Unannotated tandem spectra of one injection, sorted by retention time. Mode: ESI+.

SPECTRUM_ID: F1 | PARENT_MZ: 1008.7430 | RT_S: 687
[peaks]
307.2645 | 100
308.2675 | 25
133.0856 | 20
263.2367 | 12
177.1128 | 6
245.2276 | 6
875.5666 | 4
613.3360 | 4
309.2776 | 4
743.4877 | 3
195.1266 | 3
657.3715 | 3
351.2859 | 3
97.1017 | 2
87.0453 | 2
919.6080 | 2
614.3525 | 2
963.6147 | 2
165.0917 | 2
246.2251 | 2
289.2542 | 2

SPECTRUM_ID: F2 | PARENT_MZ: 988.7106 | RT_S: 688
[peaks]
307.2640 | 100
988.7021 | 45
308.2678 | 19
263.2365 | 12
133.0856 | 12
986.6855 | 10
309.2796 | 9
89.0619 | 7
177.1112 | 7
245.2268 | 5
987.1875 | 4
239.1495 | 3
985.3415 | 3
166.0902 | 3
195.1224 | 3
283.1765 | 3
151.1487 | 3
569.3217 | 3
985.6572 | 3
178.1184 | 3
984.9893 | 3
305.2490 | 2
333.2768 | 2
481.2663 | 2
246.2299 | 2
351.2829 | 2
149.1306 | 2
493.2589 | 2
613.3405 | 2
482.2623 | 2

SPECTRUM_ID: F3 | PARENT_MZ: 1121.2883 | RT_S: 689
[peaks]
307.2639 | 100
1121.2900 | 95
308.2663 | 23
133.0865 | 11
263.2345 | 8
309.2756 | 5
245.2253 | 5
1095.6978 | 4
177.1126 | 3
264.2411 | 3
1096.6953 | 3
1118.8143 | 3
877.4873 | 3
144.0791 | 2
878.4848 | 2
307.1781 | 2
457.3531 | 2
789.4346 | 2
1118.3162 | 2

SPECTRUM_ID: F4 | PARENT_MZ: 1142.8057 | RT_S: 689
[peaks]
307.2635 | 100
1142.8019 | 72
308.2688 | 24
263.2382 | 10
457.3520 | 6
309.2769 | 6
133.0870 | 6
245.2244 | 6
195.1249 | 4
921.5154 | 4
177.1130 | 4
200.2372 | 3
1140.3215 | 3
922.5275 | 3
264.2431 | 3
877.4993 | 3
501.3878 | 3
305.2478 | 3
614.9001 | 3
325.2712 | 2

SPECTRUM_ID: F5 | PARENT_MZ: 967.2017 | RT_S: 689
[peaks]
307.2638 | 100
967.1982 | 85
308.2670 | 20
964.6587 | 13
965.1753 | 11
133.0852 | 11
263.2372 | 11
965.6893 | 10
245.2262 | 9
177.1104 | 7
309.2777 | 7
89.0600 | 6
963.6147 | 6
965.3315 | 6
246.2315 | 4
964.3066 | 4
964.9972 | 3
195.1230 | 3
328.2296 | 3
289.2492 | 3
283.1704 | 3
239.1528 | 3
188.1051 | 3
131.0704 | 3
144.0818 | 3
310.2847 | 3
135.1146 | 2
787.5129 | 2
121.1015 | 2
221.1346 | 2
264.2431 | 2
179.1784 | 2
743.4906 | 2
151.1138 | 2
290.2527 | 2
919.5975 | 2

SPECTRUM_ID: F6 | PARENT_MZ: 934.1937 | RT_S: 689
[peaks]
307.2637 | 100
308.2675 | 23
263.2375 | 20
133.0876 | 18
930.6587 | 12
875.5713 | 10
245.2252 | 9
309.2736 | 7
931.1611 | 7
919.5950 | 6
930.1555 | 6
876.5708 | 6
89.0604 | 6
177.1125 | 5
591.4172 | 5
195.1240 | 5
165.1322 | 4
283.1759 | 4
163.1472 | 4
920.6069 | 4
931.6548 | 4
123.1161 | 4
591.9222 | 3
151.1041 | 3
877.5827 | 3
149.1308 | 3
121.0995 | 3
239.1543 | 3
147.1155 | 3
111.1180 | 3
831.5489 | 3
772.9854 | 3
310.2789 | 3
569.9033 | 3
351.2891 | 3
311.2907 | 2

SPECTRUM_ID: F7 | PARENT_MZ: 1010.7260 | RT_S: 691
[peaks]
307.2643 | 100
1010.7240 | 84
308.2669 | 22
263.2364 | 12
133.0860 | 8
309.2723 | 6
245.2259 | 6
875.5721 | 5
311.2950 | 5
89.0605 | 4
177.1133 | 4
569.3155 | 4
313.1790 | 3
1008.7553 | 3
613.3311 | 3
223.1678 | 3
657.3728 | 3
327.2030 | 2
151.1425 | 2
137.1356 | 2
1008.2565 | 2
135.1157 | 2
371.2198 | 2
1008.9994 | 2
281.2454 | 2

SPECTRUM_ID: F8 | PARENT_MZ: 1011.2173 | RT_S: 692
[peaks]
307.2641 | 100
1011.2213 | 88
308.2654 | 18
133.0860 | 15
245.2283 | 9
263.2356 | 8
177.1111 | 7
89.0628 | 7
1009.7117 | 7
309.2797 | 6
1008.7375 | 5
919.6019 | 5
311.2933 | 4
1009.2293 | 4
351.2935 | 3
1009.3332 | 3
1008.3367 | 3
613.3441 | 3
569.3138 | 3
1007.6734 | 3
333.2780 | 3
717.9411 | 3
111.1182 | 2
264.2420 | 2
1009.0078 | 2
307.2034 | 2
875.5607 | 2
743.4913 | 2

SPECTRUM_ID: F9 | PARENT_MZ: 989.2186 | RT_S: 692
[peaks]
307.2641 | 100
989.2080 | 60
133.0862 | 16
308.2670 | 15
177.1106 | 11
987.7048 | 10
263.2370 | 7
309.2698 | 5
245.2265 | 4
986.6943 | 4
875.5913 | 4
89.0618 | 3
311.2942 | 3
985.3238 | 3
137.1306 | 3
701.3843 | 3
985.6626 | 3
289.2478 | 3
283.2582 | 3
307.1928 | 3
987.1937 | 3
195.1242 | 3
569.3143 | 3

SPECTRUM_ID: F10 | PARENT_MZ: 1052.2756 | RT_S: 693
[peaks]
307.2643 | 100
308.2675 | 24
133.0867 | 10
263.2374 | 8
245.2273 | 6
177.1107 | 5
919.6007 | 5
701.3915 | 4
309.2724 | 3
147.1171 | 3
920.6035 | 3
501.3780 | 3
1052.2804 | 2
1007.6369 | 2
545.4073 | 2
657.3644 | 2
745.4258 | 2
123.1156 | 2
195.1231 | 2
746.4282 | 2
151.1478 | 2

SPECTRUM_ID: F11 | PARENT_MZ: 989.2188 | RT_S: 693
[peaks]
307.2637 | 100
989.2070 | 62
308.2660 | 18
263.2359 | 17
133.0853 | 12
177.1113 | 9
987.6908 | 6
309.2741 | 6
986.6973 | 6
245.2283 | 5
985.6630 | 4
569.3145 | 4
333.2789 | 4
195.1192 | 4
987.2096 | 3
985.3217 | 3
311.2950 | 3
89.0606 | 3
95.0855 | 3
239.1524 | 3
246.2261 | 3
831.5461 | 3
289.2578 | 3
525.2974 | 3

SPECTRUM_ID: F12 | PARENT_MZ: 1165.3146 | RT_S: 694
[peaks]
307.2646 | 100
1165.3173 | 79
308.2681 | 20
263.2379 | 8
133.0866 | 7
457.3534 | 5
309.2751 | 5
177.1122 | 3
245.2280 | 3
965.5501 | 3
188.1058 | 3
283.2637 | 3
89.0616 | 2
966.5518 | 2
1162.8422 | 2
1162.3550 | 2
1163.7448 | 2

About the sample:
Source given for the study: food metagenome
MS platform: maXis
Extract: ethanol-water (9:1)
Method: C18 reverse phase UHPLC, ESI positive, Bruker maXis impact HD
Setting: liquid
Food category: beverage_nonalcoholic
Material: beverage
Data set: GFOP - Food - Beverage - Data set 1
